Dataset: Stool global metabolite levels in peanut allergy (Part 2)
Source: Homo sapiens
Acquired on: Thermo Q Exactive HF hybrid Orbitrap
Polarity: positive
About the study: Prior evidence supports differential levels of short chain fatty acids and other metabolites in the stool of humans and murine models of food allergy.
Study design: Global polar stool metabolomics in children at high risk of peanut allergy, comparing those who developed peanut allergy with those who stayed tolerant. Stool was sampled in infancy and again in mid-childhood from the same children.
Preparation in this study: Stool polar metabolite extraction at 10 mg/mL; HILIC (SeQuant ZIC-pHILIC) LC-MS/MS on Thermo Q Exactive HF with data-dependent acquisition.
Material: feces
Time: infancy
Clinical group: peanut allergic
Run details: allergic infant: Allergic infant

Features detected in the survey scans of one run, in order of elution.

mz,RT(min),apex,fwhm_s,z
129.0663,10.63,1.4e5,9,-
200.1119,10.63,1.3e5,8,-
130.0869,10.65,3.0e5,10,-
231.1462,10.65,2.9e5,16,1
239.1380,10.65,2.9e5,15,1
352.1633,10.65,2.6e5,24,-
156.0772,10.65,2.3e5,5,-
175.0235,10.65,2.0e5,19,-
274.1383,10.65,1.7e5,24,1
206.0708,10.65,1.3e5,12,-
150.0767,10.67,2.3e5,8,-
260.1594,10.67,2.0e5,16,1
156.0426,10.67,1.5e5,13,-
105.0745,10.69,2.8e5,12,-
239.1402,10.69,2.7e5,17,-
176.0923,10.69,2.5e5,7,-
207.0981,10.69,2.2e5,14,-
150.0587,10.69,1.6e5,10,-
86.0971,10.71,3.7e5,57,-
289.0863,10.71,2.7e5,20,1
200.1137,10.71,2.6e5,10,-
225.1218,10.71,2.6e5,16,1
240.1081,10.71,2.5e5,17,1
240.1102,10.71,2.5e5,15,1
129.0552,10.71,1.5e5,11,-
97.9919,10.71,1.5e5,34,-
161.0926,10.71,1.3e5,8,-
165.0765,10.71,1.2e5,14,-
204.0870,10.74,6.4e5,24,-
147.0769,10.74,5.7e5,11,-
129.0664,10.74,4.5e5,12,-
144.9827,10.74,4.1e5,22,-
213.0987,10.74,3.6e5,22,1
169.0589,10.74,3.4e5,9,-
225.1207,10.74,3.3e5,12,1
289.0841,10.74,2.7e5,17,1
309.1277,10.74,2.7e5,18,-
72.0816,10.74,2.7e5,35,-
150.0590,10.74,2.4e5,9,-
309.1308,10.74,2.4e5,15,-
208.0812,10.74,1.4e5,14,-
382.6852,10.74,1.3e5,14,2
133.0323,10.74,1.2e5,10,-
120.0416,10.74,1.2e5,6,-
117.0745,10.77,3.8e5,13,-
70.0660,10.77,2.1e5,11,-
244.0781,10.77,1.2e5,13,-
213.0993,10.79,3.4e5,22,-
274.1886,10.79,3.4e5,16,-
274.1859,10.79,2.5e5,16,-
234.0760,10.79,2.4e5,27,-
162.0768,10.79,2.2e5,13,-
234.0782,10.81,3.3e5,17,-
286.1383,10.81,2.2e5,15,-
103.1236,10.81,2.1e5,26,-
409.1086,10.81,2.0e5,18,-
409.1129,10.81,1.9e5,14,-
208.0828,10.81,1.7e5,7,-
286.1411,10.81,1.6e5,15,-
244.0807,10.81,1.5e5,13,-
401.1745,10.81,1.5e5,19,-
407.1333,10.81,1.3e5,13,-
277.1410,10.81,1.2e5,15,-
251.1250,10.81,1.0e5,12,-
180.0870,10.83,7.0e5,13,-
351.1277,10.83,4.5e5,13,1
351.1243,10.83,3.9e5,15,1
246.1824,10.83,3.4e5,16,-
250.1297,10.83,3.1e5,18,-
234.0983,10.83,3.1e5,23,1
135.1021,10.83,3.0e5,17,-
250.1275,10.83,2.9e5,16,-
234.0963,10.83,2.7e5,23,1
161.0926,10.83,2.4e5,13,-
162.0763,10.83,2.2e5,23,-
166.0864,10.83,1.9e5,27,-
180.0523,10.83,1.8e5,13,-
293.1692,10.83,1.8e5,23,-
375.6766,10.83,1.7e5,16,2
81.0535,10.83,1.6e5,6,-
236.1141,10.83,1.6e5,19,-
163.1335,10.83,1.5e5,24,-
178.0714,10.83,1.4e5,24,-
401.1792,10.83,1.3e5,10,-
204.0559,10.83,1.2e5,15,-
132.0771,10.87,7.7e5,4,-
164.0539,10.87,5.7e5,9,-
246.1801,10.87,3.3e5,13,1
156.1105,10.87,1.7e5,6,-
146.9809,10.87,1.6e5,24,-
277.1380,10.87,1.5e5,18,-
375.6816,10.87,1.4e5,17,2
236.1117,10.87,1.4e5,22,-
290.1332,10.87,1.3e5,9,-
220.1363,10.87,1.2e5,11,-
164.0304,10.87,1.1e5,13,-
148.0973,10.87,1.1e5,9,-
251.1230,10.87,1.1e5,13,-
395.1865,10.89,4.0e5,23,1
107.0659,10.89,1.9e5,15,-
346.1691,10.89,1.5e5,11,-
251.1416,10.89,1.1e5,18,-
121.0632,10.91,1.7e5,10,-
84.0451,10.91,1.2e5,22,-
187.0691,10.91,1.2e5,12,-
120.0423,10.94,6.8e5,8,3
395.1831,10.94,4.4e5,22,1
120.0889,10.94,3.3e5,10,-
750.3516,10.94,1.7e5,13,-
74.0242,10.94,1.6e5,6,-
103.0588,10.94,1.3e5,13,-
293.1723,10.94,1.2e5,50,-
144.0660,10.94,1.1e5,15,-
204.1433,10.94,1.1e5,14,-
164.1291,10.96,5.5e5,12,-
133.0805,10.96,3.7e5,6,-
171.1494,10.96,2.7e5,13,-
101.0603,10.96,2.3e5,17,-
121.0630,10.96,2.2e5,16,-
95.0611,10.96,2.1e5,12,-
210.0786,10.96,1.9e5,12,-
113.1079,10.96,1.8e5,11,-
164.1677,10.96,1.7e5,17,-
130.1596,10.96,1.6e5,8,-
70.0659,10.96,1.4e5,13,-
88.0765,10.96,1.3e5,24,-
180.0450,10.96,1.3e5,16,-
150.0554,10.96,1.2e5,20,-
290.1360,10.96,1.1e5,16,-
155.6515,10.96,1.0e5,12,-
112.0874,10.96,1.0e5,13,-
344.1537,10.98,7.3e5,44,1
344.1567,10.98,6.1e5,38,1
204.0877,10.98,4.7e5,12,-
118.0795,10.98,3.6e5,12,-
311.1478,10.98,2.4e5,13,-
210.0805,10.98,2.3e5,15,-
187.0708,10.98,2.2e5,17,-
169.0974,10.98,2.1e5,20,-
163.5940,10.98,2.0e5,6,-
86.0607,10.98,1.9e5,9,-
354.1641,10.98,1.8e5,8,-
375.1777,10.98,1.6e5,9,-
155.6150,10.98,1.6e5,19,-
376.1815,10.98,1.2e5,8,-
82.0530,10.98,1.1e5,9,-
82.0661,10.98,1.1e5,6,-
354.2867,10.98,1.1e5,6,-
854.8810,10.98,1.1e5,7,2
213.0587,11.01,7.4e5,16,-
83.0499,11.01,3.6e5,17,-
171.1133,11.01,2.6e5,39,-
311.1443,11.01,2.2e5,17,-
111.0557,11.01,1.7e5,9,-
148.0720,11.01,1.4e5,16,-
163.1335,11.01,1.4e5,18,-
97.9922,11.01,1.3e5,18,-
156.0570,11.01,1.2e5,17,-
200.0677,11.01,1.1e5,12,-
187.0776,11.01,1.1e5,12,-
156.1128,11.04,7.6e5,17,1
90.0710,11.04,6.7e5,6,-
90.0405,11.04,6.4e5,4,-
530.2119,11.04,2.5e5,17,-
156.0404,11.04,2.5e5,9,2
354.1599,11.04,2.1e5,13,-
135.1021,11.04,1.7e5,17,-
221.0843,11.04,1.6e5,17,-
93.0452,11.04,1.3e5,10,-
164.5525,11.04,1.2e5,13,-
156.0064,11.04,1.0e5,13,-
219.1350,11.06,4.4e5,10,-
90.0398,11.06,3.5e5,10,-
530.2059,11.06,2.6e5,17,-
133.0695,11.06,2.2e5,5,-
440.6964,11.06,2.1e5,17,-
148.0722,11.06,1.6e5,9,-
300.3384,11.08,3.7e5,22,-
118.0800,11.08,2.6e5,5,-
82.0658,11.08,2.0e5,10,-
130.0502,11.08,1.8e5,8,-
159.0768,11.08,1.7e5,5,-
880.3922,11.08,1.6e5,11,-
205.1191,11.08,1.6e5,15,-
192.0816,11.08,1.6e5,13,-
147.0849,11.08,1.4e5,17,-
164.0154,11.08,1.3e5,18,-
164.0705,11.10,1.7e5,21,-
85.0403,11.10,1.5e5,13,-
440.7018,11.10,1.3e5,8,-
300.3408,11.13,6.8e5,25,-
131.0819,11.13,5.5e5,7,-
217.1286,11.13,4.7e5,4,-
264.1977,11.13,3.3e5,11,-
133.0743,11.13,3.2e5,12,-
309.1275,11.13,2.7e5,8,-
461.1949,11.13,1.4e5,11,-
432.1713,11.13,1.1e5,7,-
164.5907,11.13,1.1e5,17,-
111.0753,11.13,1.0e5,11,-
309.1307,11.15,2.3e5,10,-
265.1149,11.15,2.2e5,16,-
144.9827,11.15,1.9e5,11,-
146.9809,11.15,1.4e5,12,-
113.1080,11.15,1.2e5,15,-
238.0733,11.15,1.1e5,22,-
416.1742,11.17,4.8e5,11,1
132.0498,11.17,3.6e5,16,-
300.3435,11.17,2.3e5,19,-
126.0555,11.17,2.1e5,10,-
162.0769,11.17,2.0e5,12,-
155.1546,11.17,1.6e5,12,-
210.0542,11.17,1.5e5,8,-
242.0644,11.17,1.3e5,7,-
238.0756,11.17,1.2e5,6,-
441.1988,11.17,1.2e5,18,-
416.1784,11.20,3.7e5,15,1
89.8530,11.20,3.3e5,18,-
157.0745,11.20,2.7e5,10,-
130.0694,11.20,1.3e5,6,-
235.0802,11.20,1.3e5,17,-
520.2037,11.20,1.2e5,11,-
105.0430,11.20,1.0e5,13,-
131.0820,11.22,6.0e5,9,-
229.1287,11.22,6.0e5,18,1
146.1182,11.22,4.3e5,18,-
134.0817,11.22,3.7e5,11,-
90.0466,11.22,2.9e5,14,-
204.0559,11.22,1.8e5,20,-
286.1004,11.22,1.2e5,11,-
242.0622,11.22,1.0e5,10,-
693.3300,11.24,2.4e5,17,1
90.0248,11.24,2.4e5,10,-
166.0973,11.24,2.1e5,5,-
235.0781,11.24,2.0e5,11,-
202.2280,11.24,1.3e5,7,-
261.1433,11.24,1.2e5,5,-
251.1108,11.24,1.2e5,11,-
158.1177,11.24,1.1e5,14,-
349.1122,11.26,6.5e5,22,1
384.1480,11.26,4.6e5,39,1
86.0972,11.26,3.3e5,26,-
164.0551,11.26,2.5e5,10,-
90.0472,11.26,2.4e5,10,-
156.0426,11.26,1.9e5,11,-
88.0764,11.26,1.4e5,23,-
210.0559,11.26,1.2e5,17,-
230.0950,11.29,6.3e5,17,1
270.1195,11.29,3.4e5,24,-
296.0974,11.29,2.2e5,14,-
264.1950,11.29,2.1e5,14,-
317.0792,11.29,2.1e5,8,-
317.0763,11.29,1.8e5,11,-
347.1668,11.29,1.7e5,17,2
126.0557,11.29,1.5e5,7,-
261.1464,11.29,1.4e5,10,-
169.1339,11.29,1.3e5,5,-
407.1352,11.29,1.2e5,18,-
169.0974,11.29,1.2e5,20,-
239.1381,11.29,1.1e5,20,-
148.0433,11.32,6.6e5,11,-
131.0821,11.32,4.1e5,10,-
244.2009,11.32,4.1e5,25,-
213.0991,11.32,2.4e5,46,-
204.0567,11.32,1.9e5,21,-
239.1404,11.32,1.8e5,11,-
127.1231,11.32,1.4e5,8,-
474.1721,11.32,1.4e5,7,-
173.0642,11.32,1.3e5,14,-
90.0876,11.32,1.1e5,8,-
270.1168,11.33,3.7e5,26,1
169.0586,11.33,1.9e5,4,-
291.1260,11.33,1.3e5,11,-
90.0254,11.33,1.2e5,10,-
366.1412,11.33,1.2e5,18,-
384.1520,11.36,5.1e5,39,-
280.1207,11.36,2.4e5,12,-
234.0783,11.36,1.7e5,29,-
81.0536,11.36,1.5e5,14,-
340.1632,11.36,1.5e5,7,2
269.1143,11.38,5.3e5,14,-
155.1549,11.38,2.8e5,17,-
144.0659,11.38,1.8e5,14,-
345.1566,11.38,1.2e5,17,-
269.1120,11.40,6.1e5,14,-
244.2031,11.40,4.4e5,26,1
90.0408,11.40,4.2e5,9,-
178.0594,11.40,1.8e5,11,-
251.0358,11.40,1.6e5,11,-
146.9810,11.40,1.6e5,11,-
679.3180,11.40,1.5e5,17,1
75.0271,11.40,1.5e5,20,-
366.1376,11.40,1.2e5,18,-
150.0555,11.40,1.1e5,8,-
90.0401,11.43,6.6e5,8,-
127.1236,11.43,3.6e5,19,-
167.0492,11.43,2.8e5,15,-
340.1595,11.43,1.9e5,11,2
251.0379,11.43,1.5e5,10,-
302.1341,11.43,1.3e5,15,-
354.2869,11.43,1.2e5,16,-
222.0983,11.43,1.1e5,17,-
190.0233,11.45,3.8e5,15,-
74.0608,11.45,3.2e5,14,-
144.9827,11.45,2.7e5,16,-
144.0661,11.45,2.0e5,21,-
120.0420,11.45,1.3e5,15,-
722.8080,11.45,1.2e5,16,2
114.0921,11.48,4.4e5,12,-
146.1181,11.48,3.8e5,8,-
171.1497,11.48,2.2e5,13,-
135.1022,11.48,2.2e5,32,-
206.0666,11.48,1.6e5,11,-
268.0836,11.48,1.6e5,11,-
226.0720,11.48,1.2e5,11,-
161.0924,11.48,1.1e5,12,-
89.1081,11.48,1.1e5,19,-
146.0930,11.50,7.1e5,12,-
180.0870,11.50,4.4e5,19,-
213.0976,11.50,2.5e5,28,-
163.0605,11.50,2.1e5,11,-
383.1138,11.50,1.9e5,19,-
103.1236,11.50,1.7e5,8,-
101.0716,11.50,1.6e5,11,-
127.0260,11.50,1.6e5,9,-
220.0999,11.50,1.3e5,11,-
117.0747,11.50,1.2e5,9,-
211.1057,11.50,1.1e5,10,-
225.1832,11.50,1.1e5,13,-
267.0990,11.50,1.0e5,15,-
114.0917,11.52,7.6e5,7,-
84.0815,11.52,3.2e5,11,-
130.0865,11.52,3.1e5,16,-
171.1133,11.52,3.0e5,26,-
367.1195,11.52,3.0e5,20,1
148.0924,11.52,2.3e5,6,-
722.3098,11.52,1.7e5,16,1
383.1184,11.52,1.6e5,11,-
206.1033,11.52,1.6e5,27,-
120.0894,11.52,1.2e5,14,-
302.1360,11.52,1.2e5,8,-
268.0864,11.52,1.1e5,18,-
180.0453,11.52,1.1e5,14,-
289.1854,11.52,1.0e5,22,-
148.0276,11.54,3.4e5,5,-
155.1548,11.54,3.0e5,12,-
166.0868,11.54,2.7e5,21,-
365.1037,11.54,1.3e5,16,-
267.0961,11.54,1.1e5,12,-
190.1195,11.56,4.7e5,12,-
252.1066,11.56,2.5e5,14,-
147.1097,11.56,2.5e5,11,-
147.0454,11.56,2.4e5,8,-
189.0777,11.56,2.0e5,8,-
189.1714,11.56,2.0e5,8,-
97.9920,11.56,1.6e5,20,-
129.1029,11.56,1.4e5,10,-
252.1089,11.59,2.7e5,15,-
148.0051,11.59,2.6e5,10,-
367.1231,11.59,2.1e5,20,-
133.0612,11.59,1.8e5,9,-
150.0552,11.59,1.6e5,22,-
273.0739,11.59,1.5e5,11,-
101.0718,11.59,1.2e5,7,-
679.3195,11.59,1.0e5,13,-
144.9826,11.61,4.4e5,23,-
202.0718,11.61,2.9e5,13,-
171.1134,11.61,2.7e5,7,-
163.0605,11.61,2.2e5,12,-
129.0667,11.61,1.5e5,4,-
199.1016,11.61,1.5e5,15,-
273.0764,11.61,1.4e5,11,-
147.9953,11.61,1.4e5,6,-
145.0500,11.61,1.2e5,6,-
436.2382,11.61,1.2e5,13,-
133.0614,11.63,2.3e5,15,-
169.0976,11.63,1.7e5,26,-
97.0292,11.63,1.0e5,10,-
245.1145,11.66,3.2e5,15,-
161.0926,11.66,2.8e5,17,-
90.0922,11.66,1.8e5,16,-
351.1745,11.66,1.5e5,18,-
206.1015,11.66,1.4e5,23,-
130.0765,11.66,1.4e5,24,-
258.1460,11.66,1.4e5,14,-
351.1783,11.66,1.1e5,14,-
157.0976,11.69,7.0e5,13,-
115.0871,11.69,4.2e5,8,-
131.0343,11.69,1.7e5,10,-
192.0251,11.69,1.7e5,17,-
70.0659,11.69,1.5e5,15,-
258.1436,11.69,1.4e5,13,-
408.1427,11.69,1.3e5,6,-
224.2130,11.69,1.1e5,8,-
128.0711,11.69,1.1e5,8,-
197.0905,11.69,1.0e5,10,-
171.0769,11.71,6.7e5,28,-
170.0429,11.71,6.6e5,14,-
264.0412,11.71,5.6e5,8,-
158.0815,11.71,5.1e5,16,-
